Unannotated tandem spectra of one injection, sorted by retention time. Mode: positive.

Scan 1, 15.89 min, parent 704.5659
strong (>30%): 184.073 185.076 186.077
medium (5-30%): 86.096 124.999
weak (<5%): 60.080 87.099 187.080

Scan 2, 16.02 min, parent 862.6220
strong (>30%): 184.072
medium (5-30%): 86.096 124.999 185.075 264.268 265.270
weak (<5%): 60.080 266.276 418.431 455.121

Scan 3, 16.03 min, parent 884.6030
strong (>30%): 184.072 347.094 348.098 349.097 365.105 366.107 723.555 724.557 747.392
medium (5-30%): 86.096 314.168 738.955

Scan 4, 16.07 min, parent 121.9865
strong (>30%): 57.934
medium (5-30%): 59.940 79.054 107.971
weak (<5%): 53.038 94.064 107.072 121.986

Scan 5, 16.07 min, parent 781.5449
strong (>30%): 184.072
medium (5-30%): 86.096 124.999 185.076 186.077
weak (<5%): 60.080 71.072 87.099 98.983 104.106 146.981 367.194

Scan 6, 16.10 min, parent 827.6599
strong (>30%): 86.096 184.072
medium (5-30%): 124.999 146.981 644.473
weak (<5%): 57.069 60.080 67.054 71.072 71.085 79.054 81.069 87.099 93.069 95.085 104.106 109.101 198.088

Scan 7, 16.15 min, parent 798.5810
strong (>30%): 184.072
medium (5-30%): 86.096 124.999 185.076
weak (<5%): 60.080 87.099 104.106 186.077

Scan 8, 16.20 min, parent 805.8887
strong (>30%): 184.073
medium (5-30%): 86.096 124.999 185.076
weak (<5%): 60.080 87.099

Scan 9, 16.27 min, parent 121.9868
strong (>30%): 57.934
medium (5-30%): 59.940 107.971
weak (<5%): 79.054 94.064 107.072

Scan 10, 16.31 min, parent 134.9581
strong (>30%): 56.964 70.980 88.990
medium (5-30%): 57.934 58.942 79.054 107.000
weak (<5%): 74.975 75.945 76.953 84.959 91.053 93.069 95.048 103.006 104.947 106.963 121.016 125.011

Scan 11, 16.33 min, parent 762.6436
strong (>30%): 184.072 185.076
medium (5-30%): 86.096 124.999 186.077
weak (<5%): 60.080 87.099 187.081

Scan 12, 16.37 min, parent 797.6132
strong (>30%): 184.072
medium (5-30%): 86.096 124.999 185.076
weak (<5%): 60.080 71.072 186.077

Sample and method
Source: Homo sapiens
MS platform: Orbitrap Fusion Lumos
Preparation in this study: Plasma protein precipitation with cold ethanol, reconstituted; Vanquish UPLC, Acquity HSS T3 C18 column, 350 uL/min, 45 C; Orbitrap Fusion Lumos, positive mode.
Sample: extract: cold ethanol protein precipitation; group: suite 2 material B; method: C18 HSS T3, positive mode; material: plasma (NIST RM 8231 suite)
Study: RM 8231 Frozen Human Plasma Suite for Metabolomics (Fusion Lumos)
